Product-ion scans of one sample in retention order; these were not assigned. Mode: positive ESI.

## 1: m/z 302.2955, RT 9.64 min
BEGIN PEAKS
- 102.093 | 17;
- 106.088 | 5;
- 111.081 | 7;
- 135.125 | 9;
- 159.120 | 7;
- 172.038 | 8;
- 172.968 | 10;
- 187.112 | 9;
- 189.051 | 10;
- 193.054 | 9;
- 196.025 | 6;
- 200.865 | 6;
- 211.094 | 6;
- 238.179 | 8;
- 240.274 | 9;
- 258.283 | 9;
- 263.922 | 7;
- 283.186 | 5;
- 284.294 | 100;
- 285.038 | 6;
- 297.008 | 7
END PEAKS

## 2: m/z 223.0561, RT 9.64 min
BEGIN PEAKS
- 151.005 | 21;
- 179.116 | 18;
- 190.017 | 22;
- 191.003 | 32;
- 191.996 | 35;
- 192.982 | 20;
- 199.050 | 18;
- 205.077 | 16;
- 208.984 | 17;
- 209.010 | 100;
- 210.010 | 74;
- 211.009 | 17
END PEAKS

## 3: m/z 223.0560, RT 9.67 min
BEGIN PEAKS
- 105.072 | 25;
- 107.045 | 25;
- 132.966 | 27;
- 133.012 | 36;
- 135.049 | 24;
- 145.075 | 27;
- 148.074 | 27;
- 151.020 | 51;
- 161.090 | 30;
- 165.020 | 22;
- 167.077 | 24;
- 169.005 | 23;
- 176.090 | 27;
- 180.031 | 32;
- 190.996 | 39;
- 195.106 | 32;
- 207.034 | 100;
- 208.028 | 22;
- 209.009 | 51;
- 212.024 | 23
END PEAKS

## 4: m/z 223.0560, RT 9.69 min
BEGIN PEAKS
- 107.071 | 28;
- 131.975 | 25;
- 136.062 | 21;
- 138.945 | 29;
- 145.100 | 20;
- 152.071 | 21;
- 165.016 | 30;
- 169.035 | 19;
- 170.033 | 30;
- 191.000 | 100;
- 192.996 | 23;
- 194.987 | 19;
- 195.061 | 26;
- 200.965 | 19;
- 202.968 | 19;
- 204.114 | 19;
- 207.034 | 58;
- 208.026 | 24;
- 209.013 | 36;
- 210.010 | 20;
- 210.969 | 25;
- 213.010 | 21
END PEAKS

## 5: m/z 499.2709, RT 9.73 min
BEGIN PEAKS
- 148.989 | 38;
- 156.107 | 65;
- 180.179 | 50;
- 184.066 | 39;
- 195.083 | 50;
- 204.162 | 41;
- 226.179 | 64;
- 231.105 | 46;
- 245.048 | 38;
- 248.986 | 45;
- 257.104 | 38;
- 266.169 | 52;
- 271.236 | 41;
- 278.942 | 39;
- 288.144 | 85;
- 289.165 | 37;
- 337.799 | 39;
- 349.223 | 39;
- 387.201 | 53;
- 416.198 | 40;
- 456.356 | 100;
- 496.817 | 45
END PEAKS

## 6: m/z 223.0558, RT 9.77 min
BEGIN PEAKS
- 98.971 | 24;
- 107.086 | 24;
- 118.894 | 18;
- 131.080 | 17;
- 133.016 | 22;
- 133.102 | 18;
- 135.098 | 15;
- 141.959 | 21;
- 161.095 | 15;
- 164.966 | 17;
- 169.034 | 45;
- 179.000 | 15;
- 181.094 | 24;
- 188.971 | 19;
- 189.024 | 30;
- 190.966 | 15;
- 191.005 | 35;
- 196.976 | 19;
- 207.035 | 81;
- 208.031 | 27;
- 209.011 | 100;
- 209.994 | 27
END PEAKS

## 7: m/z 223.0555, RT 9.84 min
BEGIN PEAKS
- 111.083 | 22;
- 127.091 | 19;
- 147.012 | 22;
- 149.057 | 24;
- 151.037 | 24;
- 160.076 | 26;
- 165.019 | 38;
- 166.087 | 17;
- 178.047 | 18;
- 180.088 | 24;
- 191.000 | 37;
- 207.029 | 100;
- 209.009 | 79;
- 209.035 | 23;
- 211.864 | 20
END PEAKS

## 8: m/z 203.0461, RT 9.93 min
BEGIN PEAKS
- 97.008 | 6;
- 125.006 | 11;
- 153.069 | 5;
- 155.083 | 7;
- 184.035 | 8;
- 185.041 | 100;
- 186.050 | 88;
- 187.051 | 15
END PEAKS

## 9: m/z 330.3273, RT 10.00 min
BEGIN PEAKS
- 115.076 | 43;
- 123.080 | 31;
- 124.086 | 40;
- 138.015 | 36;
- 142.132 | 48;
- 199.087 | 30;
- 214.039 | 31;
- 223.842 | 35;
- 226.039 | 42;
- 226.074 | 68;
- 236.839 | 43;
- 250.111 | 31;
- 255.061 | 31;
- 258.057 | 40;
- 259.183 | 29;
- 268.312 | 34;
- 281.038 | 39;
- 288.891 | 30;
- 298.910 | 34;
- 312.181 | 45;
- 312.326 | 100;
- 314.166 | 31
END PEAKS

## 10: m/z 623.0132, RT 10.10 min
BEGIN PEAKS
- 269.937 | 6;
- 287.944 | 6;
- 289.941 | 6;
- 290.929 | 5;
- 331.952 | 11;
- 351.962 | 8;
- 353.956 | 6;
- 393.970 | 21;
- 395.965 | 5;
- 413.976 | 15;
- 415.973 | 12;
- 455.986 | 20;
- 457.984 | 5;
- 475.996 | 22;
- 477.990 | 39;
- 540.005 | 100;
- 541.006 | 11;
- 558.016 | 35
END PEAKS

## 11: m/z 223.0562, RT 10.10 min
BEGIN PEAKS
- 95.054 | 10;
- 127.981 | 10;
- 145.048 | 12;
- 149.118 | 9;
- 150.994 | 12;
- 151.028 | 9;
- 169.038 | 19;
- 171.032 | 9;
- 182.057 | 9;
- 191.000 | 90;
- 191.999 | 36;
- 193.016 | 10;
- 196.969 | 12;
- 199.995 | 8;
- 207.034 | 94;
- 208.034 | 33;
- 209.011 | 100;
- 209.039 | 10;
- 210.013 | 30;
- 211.007 | 13;
- 216.021 | 9;
- 219.075 | 8
END PEAKS

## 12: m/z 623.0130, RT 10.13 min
BEGIN PEAKS
- 289.946 | 6;
- 290.929 | 5;
- 291.938 | 6;
- 329.955 | 5;
- 331.953 | 16;
- 351.961 | 7;
- 353.957 | 7;
- 391.973 | 5;
- 393.972 | 21;
- 411.980 | 5;
- 413.975 | 15;
- 415.971 | 14;
- 416.961 | 4;
- 455.987 | 23;
- 457.981 | 7;
- 475.993 | 27;
- 477.988 | 36;
- 478.984 | 6;
- 540.005 | 100;
- 541.009 | 12;
- 558.018 | 26;
- 559.020 | 5
END PEAKS

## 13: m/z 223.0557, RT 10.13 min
BEGIN PEAKS
- 95.087 | 28;
- 97.073 | 17;
- 135.971 | 27;
- 151.078 | 19;
- 163.060 | 17;
- 167.087 | 24;
- 191.000 | 98;
- 192.989 | 16;
- 207.033 | 91;
- 209.010 | 100;
- 210.024 | 20;
- 211.011 | 26;
- 221.125 | 17
END PEAKS

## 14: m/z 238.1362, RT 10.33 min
BEGIN PEAKS
- 109.102 | 8;
- 114.965 | 8;
- 117.070 | 7;
- 119.089 | 16;
- 120.079 | 12;
- 123.046 | 7;
- 136.112 | 30;
- 138.098 | 6;
- 138.127 | 9;
- 148.071 | 9;
- 150.131 | 8;
- 152.157 | 7;
- 170.068 | 7;
- 178.124 | 100;
- 179.126 | 19;
- 180.123 | 5;
- 194.188 | 13;
- 195.123 | 5;
- 201.130 | 5
END PEAKS

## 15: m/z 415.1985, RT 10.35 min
BEGIN PEAKS
- 97.066 | 6;
- 104.063 | 5;
- 106.077 | 6;
- 107.088 | 11;
- 108.091 | 6;
- 119.085 | 100;
- 120.087 | 21;
- 129.051 | 9;
- 133.061 | 7;
- 135.079 | 25;
- 153.957 | 6;
- 181.996 | 5;
- 196.091 | 5;
- 201.046 | 5;
- 203.046 | 7;
- 212.069 | 6;
- 220.202 | 5;
- 261.991 | 6;
- 267.996 | 7;
- 270.076 | 8;
- 312.120 | 5;
- 330.993 | 5
END PEAKS

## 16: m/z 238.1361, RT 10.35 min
BEGIN PEAKS
- 119.087 | 5;
- 120.052 | 6;
- 123.045 | 9;
- 128.061 | 4;
- 134.080 | 4;
- 136.111 | 17;
- 137.095 | 4;
- 141.890 | 4;
- 148.076 | 13;
- 150.127 | 8;
- 162.093 | 5;
- 173.080 | 5;
- 178.122 | 100;
- 179.125 | 27;
- 180.075 | 6;
- 194.192 | 6;
- 220.010 | 8;
- 221.015 | 7;
- 222.123 | 4
END PEAKS

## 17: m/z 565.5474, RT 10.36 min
BEGIN PEAKS
- 135.083 | 8;
- 149.054 | 6;
- 175.032 | 7;
- 238.963 | 7;
- 242.009 | 6;
- 275.158 | 6;
- 281.295 | 21;
- 282.278 | 67;
- 283.281 | 45;
- 307.166 | 5;
- 309.323 | 22;
- 310.311 | 100;
- 311.308 | 22;
- 312.312 | 10;
- 324.197 | 5;
- 327.341 | 16;
- 349.208 | 5;
- 369.197 | 6;
- 370.208 | 6;
- 373.984 | 6;
- 437.190 | 14;
- 520.372 | 6
END PEAKS

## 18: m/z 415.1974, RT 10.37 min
BEGIN PEAKS
- 95.086 | 6;
- 104.058 | 6;
- 105.072 | 6;
- 107.089 | 20;
- 119.085 | 100;
- 120.090 | 13;
- 121.098 | 11;
- 133.064 | 21;
- 135.081 | 26;
- 136.089 | 6;
- 140.902 | 5;
- 145.100 | 5;
- 205.978 | 6;
- 220.114 | 6;
- 223.145 | 5;
- 228.194 | 5;
- 279.175 | 5;
- 285.073 | 5;
- 323.179 | 6;
- 347.159 | 6;
- 351.216 | 7;
- 413.154 | 7
END PEAKS

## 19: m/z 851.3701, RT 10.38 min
BEGIN PEAKS
- 129.049 | 8;
- 140.068 | 9;
- 201.084 | 7;
- 212.135 | 6;
- 223.088 | 8;
- 225.150 | 6;
- 237.227 | 6;
- 240.025 | 10;
- 254.911 | 6;
- 319.073 | 9;
- 327.130 | 6;
- 348.167 | 7;
- 361.862 | 6;
- 412.166 | 8;
- 437.191 | 100;
- 438.198 | 24;
- 439.202 | 13;
- 455.198 | 6;
- 460.105 | 7;
- 587.555 | 6;
- 602.200 | 6;
- 651.719 | 6
END PEAKS

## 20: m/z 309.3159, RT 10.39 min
BEGIN PEAKS
- 109.064 | 82;
- 143.081 | 82;
- 145.098 | 58;
- 154.090 | 64;
- 155.109 | 66;
- 167.006 | 55;
- 173.006 | 62;
- 180.061 | 66;
- 185.012 | 66;
- 187.113 | 98;
- 190.088 | 70;
- 191.107 | 52;
- 207.181 | 100;
- 237.099 | 55;
- 237.137 | 62;
- 249.178 | 62;
- 262.029 | 71;
- 271.216 | 76;
- 272.080 | 74
END PEAKS

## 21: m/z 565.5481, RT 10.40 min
BEGIN PEAKS
- 123.070 | 5;
- 154.022 | 5;
- 166.057 | 5;
- 249.139 | 5;
- 257.142 | 6;
- 270.896 | 6;
- 281.292 | 9;
- 282.278 | 68;
- 283.252 | 7;
- 283.282 | 20;
- 299.299 | 15;
- 309.187 | 7;
- 309.323 | 14;
- 310.309 | 100;
- 311.312 | 26;
- 312.179 | 5;
- 325.222 | 6;
- 327.334 | 28;
- 328.330 | 7;
- 372.182 | 7;
- 521.266 | 6;
- 523.301 | 5
END PEAKS

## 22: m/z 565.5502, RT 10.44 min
BEGIN PEAKS
- 153.117 | 4;
- 281.294 | 18;
- 282.278 | 85;
- 283.285 | 18;
- 299.310 | 12;
- 300.311 | 6;
- 309.335 | 15;
- 310.309 | 100;
- 310.829 | 4;
- 311.306 | 14;
- 327.336 | 10;
- 343.178 | 4;
- 433.234 | 4;
- 477.204 | 5;
- 519.260 | 4
END PEAKS

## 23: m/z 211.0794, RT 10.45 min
BEGIN PEAKS
- 98.056 | 9;
- 100.939 | 7;
- 116.106 | 7;
- 138.126 | 9;
- 140.047 | 8;
- 152.060 | 9;
- 153.074 | 7;
- 160.070 | 8;
- 167.061 | 9;
- 167.093 | 8;
- 168.076 | 10;
- 169.075 | 100;
- 169.989 | 10;
- 170.105 | 8;
- 179.103 | 10;
- 181.988 | 11;
- 185.100 | 9;
- 192.069 | 11;
- 193.077 | 94;
- 194.081 | 8;
- 209.057 | 8
END PEAKS

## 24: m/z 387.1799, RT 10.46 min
BEGIN PEAKS
- 101.055 | 6;
- 107.086 | 7;
- 133.020 | 5;
- 147.115 | 6;
- 150.985 | 5;
- 151.074 | 5;
- 155.000 | 7;
- 175.015 | 100;
- 176.019 | 6;
- 180.078 | 6;
- 193.025 | 21;
- 203.036 | 5;
- 225.042 | 9;
- 226.042 | 7;
- 227.040 | 5;
- 230.141 | 5;
- 231.080 | 12;
- 248.995 | 6;
- 275.065 | 22;
- 322.327 | 5;
- 331.128 | 63;
- 332.139 | 7
END PEAKS

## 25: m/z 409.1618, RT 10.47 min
BEGIN PEAKS
- 97.065 | 23;
- 109.102 | 23;
- 115.070 | 23;
- 141.019 | 31;
- 155.020 | 33;
- 160.123 | 23;
- 170.993 | 35;
- 171.012 | 100;
- 174.967 | 48;
- 183.074 | 22;
- 207.177 | 23;
- 212.975 | 23;
- 213.929 | 22;
- 217.107 | 29;
- 225.070 | 22;
- 230.120 | 24;
- 281.052 | 26;
- 333.281 | 40;
- 349.135 | 24;
- 351.286 | 23;
- 364.155 | 24;
- 406.286 | 49
END PEAKS

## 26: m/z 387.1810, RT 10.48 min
BEGIN PEAKS
- 95.053 | 8;
- 98.984 | 7;
- 117.914 | 6;
- 123.127 | 7;
- 147.083 | 5;
- 149.134 | 7;
- 156.039 | 6;
- 159.052 | 5;
- 159.115 | 5;
- 165.090 | 5;
- 175.014 | 100;
- 176.018 | 9;
- 183.062 | 7;
- 193.023 | 8;
- 225.040 | 11;
- 227.045 | 11;
- 231.073 | 9;
- 261.109 | 6;
- 264.206 | 5;
- 275.066 | 19;
- 331.129 | 43;
- 332.141 | 10
END PEAKS

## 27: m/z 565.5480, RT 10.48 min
BEGIN PEAKS
- 109.067 | 5;
- 198.119 | 4;
- 253.077 | 4;
- 278.114 | 4;
- 281.298 | 9;
- 282.281 | 81;
- 283.282 | 18;
- 299.304 | 16;
- 300.307 | 6;
- 301.157 | 4;
- 309.325 | 12;
- 310.310 | 100;
- 311.315 | 19;
- 327.335 | 23;
- 328.344 | 6;
- 342.177 | 5;
- 377.273 | 4;
- 423.270 | 5;
- 431.188 | 5;
- 437.205 | 4;
- 477.206 | 9;
- 512.029 | 5
END PEAKS

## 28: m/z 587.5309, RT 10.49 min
BEGIN PEAKS
- 117.958 | 23;
- 123.040 | 23;
- 134.054 | 24;
- 177.113 | 31;
- 211.093 | 24;
- 237.111 | 24;
- 246.079 | 24;
- 257.138 | 23;
- 268.050 | 24;
- 285.241 | 80;
- 286.243 | 71;
- 292.125 | 25;
- 296.122 | 29;
- 327.151 | 24;
- 337.245 | 29;
- 338.152 | 31;
- 419.129 | 25;
- 437.193 | 100;
- 438.209 | 27;
- 442.110 | 24;
- 502.889 | 24;
- 558.028 | 38
END PEAKS

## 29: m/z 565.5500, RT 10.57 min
BEGIN PEAKS
- 281.296 | 13;
- 282.277 | 100;
- 283.282 | 26;
- 284.295 | 4;
- 299.306 | 20;
- 309.322 | 9;
- 310.310 | 87;
- 311.313 | 12;
- 327.334 | 10;
- 380.134 | 5;
- 437.200 | 7;
- 477.216 | 6
END PEAKS

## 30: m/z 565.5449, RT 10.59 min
BEGIN PEAKS
- 153.087 | 4;
- 250.980 | 6;
- 277.137 | 4;
- 281.294 | 11;
- 282.278 | 100;
- 283.277 | 14;
- 299.304 | 15;
- 309.332 | 12;
- 310.310 | 82;
- 311.312 | 21;
- 312.313 | 8;
- 327.331 | 23;
- 328.339 | 5
END PEAKS

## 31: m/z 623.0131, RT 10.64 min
BEGIN PEAKS
- 287.948 | 6;
- 289.943 | 8;
- 290.927 | 5;
- 292.925 | 4;
- 311.947 | 4;
- 329.962 | 5;
- 331.953 | 12;
- 333.952 | 5;
- 351.960 | 13;
- 353.957 | 8;
- 373.966 | 6;
- 393.967 | 25;
- 413.975 | 11;
- 415.973 | 13;
- 455.987 | 21;
- 457.982 | 8;
- 475.991 | 19;
- 477.990 | 41;
- 478.984 | 5;
- 540.005 | 100;
- 541.008 | 12;
- 558.018 | 30
END PEAKS

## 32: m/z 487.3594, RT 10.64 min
BEGIN PEAKS
- 109.100 | 5;
- 112.083 | 4;
- 127.146 | 4;
- 136.061 | 100;
- 136.086 | 8;
- 137.048 | 27;
- 189.119 | 4;
- 235.167 | 4;
- 335.302 | 7;
- 352.325 | 7;
- 355.154 | 4;
- 444.348 | 7;
- 470.354 | 9
END PEAKS

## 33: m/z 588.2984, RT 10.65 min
BEGIN PEAKS
- 106.065 | 25;
- 123.063 | 12;
- 133.972 | 9;
- 152.070 | 11;
- 170.083 | 10;
- 188.090 | 55;
- 206.100 | 13;
- 220.038 | 16;
- 227.129 | 10;
- 276.162 | 11;
- 284.127 | 12;
- 285.244 | 100;
- 286.243 | 14;
- 287.247 | 10;
- 294.077 | 13;
- 307.096 | 12;
- 321.188 | 11;
- 381.018 | 10;
- 486.270 | 19;
- 504.276 | 16;
- 554.435 | 9;
- 558.017 | 15
END PEAKS

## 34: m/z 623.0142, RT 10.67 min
BEGIN PEAKS
- 247.930 | 4;
- 269.933 | 7;
- 289.943 | 9;
- 290.928 | 5;
- 291.937 | 6;
- 311.948 | 5;
- 329.957 | 6;
- 331.953 | 12;
- 333.946 | 5;
- 351.964 | 7;
- 373.959 | 4;
- 393.972 | 24;
- 395.963 | 5;
- 413.977 | 17;
- 415.974 | 14;
- 455.987 | 26;
- 457.980 | 7;
- 475.993 | 18;
- 477.988 | 41;
- 540.007 | 100;
- 541.005 | 12;
- 558.014 | 36
END PEAKS

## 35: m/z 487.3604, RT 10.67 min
BEGIN PEAKS
- 136.062 | 100;
- 137.045 | 13;
- 137.066 | 14;
- 307.308 | 6;
- 335.296 | 18;
- 444.345 | 14
END PEAKS

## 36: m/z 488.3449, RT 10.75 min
BEGIN PEAKS
- 109.102 | 8;
- 121.106 | 6;
- 136.062 | 20;
- 137.045 | 100;
- 138.045 | 15;
- 179.199 | 4;
- 208.171 | 5;
- 335.298 | 6;
- 443.336 | 4;
- 444.351 | 6;
- 471.333 | 42;
- 472.336 | 23;
- 488.352 | 9
END PEAKS

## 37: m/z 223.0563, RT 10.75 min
BEGIN PEAKS
- 105.032 | 31;
- 107.082 | 24;
- 122.099 | 24;
- 147.102 | 44;
- 169.031 | 23;
- 169.086 | 26;
- 170.115 | 23;
- 176.096 | 25;
- 180.099 | 24;
- 185.966 | 24;
- 187.141 | 25;
- 191.002 | 28;
- 192.001 | 41;
- 197.080 | 26;
- 206.101 | 35;
- 207.037 | 89;
- 209.009 | 100;
- 212.973 | 27
END PEAKS

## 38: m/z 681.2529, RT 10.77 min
BEGIN PEAKS
- 109.099 | 22;
- 165.018 | 24;
- 167.018 | 20;
- 178.091 | 21;
- 235.958 | 23;
- 254.115 | 34;
- 308.146 | 21;
- 320.146 | 20;
- 334.898 | 20;
- 340.261 | 21;
- 345.202 | 23;
- 363.182 | 21;
- 437.193 | 100;
- 437.942 | 20;
- 512.153 | 24;
- 537.451 | 20;
- 545.272 | 24;
- 591.292 | 51;
- 592.274 | 21;
- 602.145 | 20;
- 635.276 | 38;
- 636.273 | 21
END PEAKS

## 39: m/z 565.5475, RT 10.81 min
BEGIN PEAKS
- 281.292 | 12;
- 282.279 | 81;
- 283.282 | 15;
- 299.303 | 15;
- 300.304 | 5;
- 309.327 | 14;
- 310.310 | 100;
- 311.314 | 13;
- 327.336 | 16
END PEAKS

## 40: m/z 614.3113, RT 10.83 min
BEGIN PEAKS
- 122.060 | 5;
- 140.068 | 9;
- 152.069 | 4;
- 188.090 | 34;
- 206.101 | 7;
- 220.034 | 5;
- 276.067 | 5;
- 294.072 | 9;
- 311.257 | 100;
- 312.260 | 21;
- 512.276 | 14;
- 530.286 | 22;
- 531.290 | 7;
- 560.293 | 6
END PEAKS

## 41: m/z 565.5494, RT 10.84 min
BEGIN PEAKS
- 281.293 | 10;
- 282.280 | 100;
- 283.280 | 18;
- 299.304 | 31;
- 300.310 | 7;
- 309.326 | 23;
- 310.309 | 79;
- 311.312 | 23;
- 327.331 | 18;
- 328.334 | 5
END PEAKS

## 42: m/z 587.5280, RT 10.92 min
BEGIN PEAKS
- 97.068 | 34;
- 123.046 | 30;
- 161.129 | 31;
- 187.960 | 25;
- 195.079 | 31;
- 209.116 | 27;
- 225.138 | 29;
- 237.104 | 31;
- 238.091 | 28;
- 260.159 | 26;
- 272.067 | 26;
- 279.189 | 28;
- 291.193 | 27;
- 321.242 | 48;
- 329.233 | 30;
- 372.117 | 25;
- 389.124 | 28;
- 401.220 | 25;
- 440.148 | 26;
- 558.017 | 100;
- 580.419 | 30;
- 585.278 | 57
END PEAKS

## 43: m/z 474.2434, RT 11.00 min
BEGIN PEAKS
- 164.076 | 4;
- 170.119 | 5;
- 176.996 | 6;
- 195.005 | 13;
- 311.257 | 42;
- 312.257 | 12;
- 351.243 | 5;
- 413.197 | 12;
- 431.216 | 100;
- 432.217 | 27
END PEAKS

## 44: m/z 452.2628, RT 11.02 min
BEGIN PEAKS
- 98.984 | 4;
- 280.267 | 18;
- 281.265 | 7;
- 311.257 | 100;
- 312.259 | 19;
- 313.267 | 4
END PEAKS

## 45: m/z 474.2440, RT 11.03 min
BEGIN PEAKS
- 95.091 | 7;
- 97.068 | 5;
- 111.081 | 6;
- 115.037 | 6;
- 163.051 | 5;
- 163.083 | 5;
- 181.086 | 5;
- 194.999 | 15;
- 205.120 | 5;
- 225.117 | 6;
- 233.139 | 6;
- 237.043 | 7;
- 243.120 | 7;
- 269.074 | 5;
- 285.081 | 5;
- 311.256 | 11;
- 312.256 | 16;
- 332.340 | 5;
- 367.737 | 5;
- 413.204 | 13;
- 431.216 | 100;
- 432.216 | 33
END PEAKS

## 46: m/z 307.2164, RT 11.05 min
BEGIN PEAKS
- 95.051 | 8;
- 105.071 | 7;
- 107.086 | 8;
- 109.065 | 100;
- 119.085 | 10;
- 121.099 | 8;
- 123.081 | 12;
- 137.095 | 8;
- 145.101 | 8;
- 147.116 | 13;
- 163.111 | 8;
- 165.126 | 89;
- 166.128 | 7;
- 169.101 | 8;
- 173.131 | 7;
- 177.131 | 7;
- 182.107 | 7;
- 191.141 | 10;
- 233.151 | 7;
- 251.164 | 64;
- 252.168 | 12;
- 289.217 | 15
END PEAKS

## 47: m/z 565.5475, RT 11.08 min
BEGIN PEAKS
- 281.293 | 22;
- 282.279 | 100;
- 283.280 | 26;
- 299.305 | 15;
- 300.307 | 5;
- 309.325 | 14;
- 310.310 | 98;
- 311.314 | 35;
- 327.336 | 16
END PEAKS

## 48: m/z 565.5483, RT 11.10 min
BEGIN PEAKS
- 281.292 | 16;
- 282.279 | 100;
- 283.282 | 21;
- 299.305 | 18;
- 309.326 | 13;
- 310.309 | 93;
- 311.314 | 20;
- 327.334 | 18;
- 328.341 | 5
END PEAKS

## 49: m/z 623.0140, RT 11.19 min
BEGIN PEAKS
- 274.929 | 5;
- 287.944 | 7;
- 289.945 | 10;
- 291.936 | 6;
- 329.957 | 7;
- 331.959 | 6;
- 332.941 | 5;
- 351.956 | 5;
- 393.970 | 21;
- 413.978 | 10;
- 415.969 | 12;
- 455.987 | 19;
- 457.985 | 10;
- 475.994 | 20;
- 477.987 | 34;
- 478.989 | 6;
- 540.007 | 100;
- 541.016 | 12;
- 558.020 | 33
END PEAKS

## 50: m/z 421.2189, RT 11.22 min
BEGIN PEAKS
- 139.109 | 18;
- 146.982 | 29;
- 147.986 | 25;
- 164.146 | 16;
- 164.995 | 20;
- 171.017 | 20;
- 178.124 | 20;
- 193.079 | 19;
- 203.046 | 21;
- 221.056 | 69;
- 225.162 | 16;
- 237.192 | 18;
- 263.166 | 32;
- 274.080 | 16;
- 281.189 | 23;
- 310.140 | 17;
- 321.140 | 100;
- 333.124 | 28;
- 337.195 | 17;
- 388.752 | 26;
- 405.369 | 16;
- 419.194 | 17
END PEAKS

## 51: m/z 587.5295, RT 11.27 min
BEGIN PEAKS
- 117.030 | 47;
- 129.102 | 65;
- 133.066 | 48;
- 147.087 | 65;
- 173.082 | 49;
- 213.917 | 54;
- 219.129 | 51;
- 240.130 | 44;
- 251.120 | 49;
- 301.159 | 65;
- 306.279 | 56;
- 309.121 | 46;
- 318.110 | 43;
- 319.228 | 100;
- 320.304 | 55;
- 331.185 | 47;
- 331.217 | 46;
- 396.966 | 50;
- 414.222 | 56;
- 462.275 | 47;
- 525.453 | 45;
- 558.024 | 49
END PEAKS

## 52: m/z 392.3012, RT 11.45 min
BEGIN PEAKS
- 141.077 | 32;
- 154.129 | 29;
- 190.053 | 32;
- 193.127 | 34;
- 215.136 | 27;
- 225.043 | 24;
- 226.109 | 26;
- 234.115 | 25;
- 243.161 | 25;
- 269.103 | 28;
- 315.157 | 24;
- 328.177 | 23;
- 335.162 | 22;
- 335.208 | 25;
- 375.288 | 38;
- 377.309 | 27;
- 390.295 | 100
END PEAKS

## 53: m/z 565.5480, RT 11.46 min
BEGIN PEAKS
- 281.293 | 11;
- 282.278 | 100;
- 283.282 | 19;
- 299.305 | 15;
- 309.324 | 15;
- 310.310 | 82;
- 311.314 | 21;
- 327.334 | 14;
- 328.337 | 4
END PEAKS

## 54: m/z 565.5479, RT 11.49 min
BEGIN PEAKS
- 281.293 | 11;
- 282.278 | 100;
- 283.282 | 17;
- 299.305 | 18;
- 309.326 | 17;
- 310.310 | 83;
- 311.312 | 24;
- 327.335 | 20;
- 328.340 | 4
END PEAKS

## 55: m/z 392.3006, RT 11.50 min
BEGIN PEAKS
- 107.085 | 24;
- 125.095 | 28;
- 138.949 | 23;
- 139.070 | 25;
- 165.089 | 21;
- 169.028 | 24;
- 176.081 | 28;
- 227.204 | 74;
- 235.113 | 22;
- 276.046 | 21;
- 279.159 | 21;
- 325.213 | 26;
- 335.222 | 21;
- 353.053 | 21;
- 357.199 | 32;
- 390.292 | 100
END PEAKS

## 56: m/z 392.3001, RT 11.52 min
BEGIN PEAKS
- 95.088 | 77;
- 105.066 | 76;
- 121.101 | 67;
- 129.103 | 61;
- 145.060 | 61;
- 149.020 | 76;
- 189.056 | 46;
- 193.081 | 59;
- 196.106 | 64;
- 203.154 | 53;
- 225.766 | 48;
- 227.205 | 48;
- 233.239 | 61;
- 235.134 | 62;
- 250.172 | 72;
- 282.054 | 66;
- 319.298 | 48;
- 353.167 | 54;
- 390.295 | 100
END PEAKS

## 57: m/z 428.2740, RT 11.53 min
BEGIN PEAKS
- 109.072 | 5;
- 123.079 | 6;
- 142.935 | 6;
- 177.027 | 7;
- 180.095 | 5;
- 195.106 | 6;
- 209.117 | 5;
- 213.143 | 5;
- 237.166 | 4;
- 264.195 | 17;
- 270.170 | 7;
- 276.170 | 5;
- 298.162 | 11;
- 299.169 | 6;
- 349.191 | 5;
- 360.279 | 5;
- 382.237 | 10;
- 389.248 | 5;
- 391.285 | 6;
- 392.311 | 100;
- 393.314 | 30;
- 428.279 | 12
END PEAKS

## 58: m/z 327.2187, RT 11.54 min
BEGIN PEAKS
- 266.141 | 5;
- 325.212 | 100
END PEAKS

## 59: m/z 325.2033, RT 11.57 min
BEGIN PEAKS
- 123.077 | 59;
- 149.103 | 51;
- 151.117 | 74;
- 174.133 | 63;
- 187.080 | 61;
- 208.137 | 100;
- 221.146 | 59;
- 242.198 | 50;
- 261.066 | 77;
- 266.155 | 63;
- 280.163 | 50;
- 282.973 | 97;
- 323.218 | 50
END PEAKS

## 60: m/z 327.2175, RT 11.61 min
BEGIN PEAKS
- 96.989 | 11;
- 100.074 | 15;
- 109.098 | 12;
- 121.064 | 12;
- 149.134 | 14;
- 159.045 | 11;
- 173.091 | 11;
- 179.143 | 10;
- 181.087 | 10;
- 183.062 | 14;
- 188.118 | 10;
- 193.116 | 11;
- 199.080 | 13;
- 207.171 | 11;
- 213.126 | 13;
- 267.146 | 13;
- 282.178 | 26;
- 288.231 | 12;
- 310.333 | 13;
- 311.195 | 13;
- 311.351 | 11;
- 325.215 | 100
END PEAKS

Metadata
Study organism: Colostethus panamansis
MS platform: maXis
Setting: ventral skin
Medium: R2A broth
Extract: ethyl acetate
Title: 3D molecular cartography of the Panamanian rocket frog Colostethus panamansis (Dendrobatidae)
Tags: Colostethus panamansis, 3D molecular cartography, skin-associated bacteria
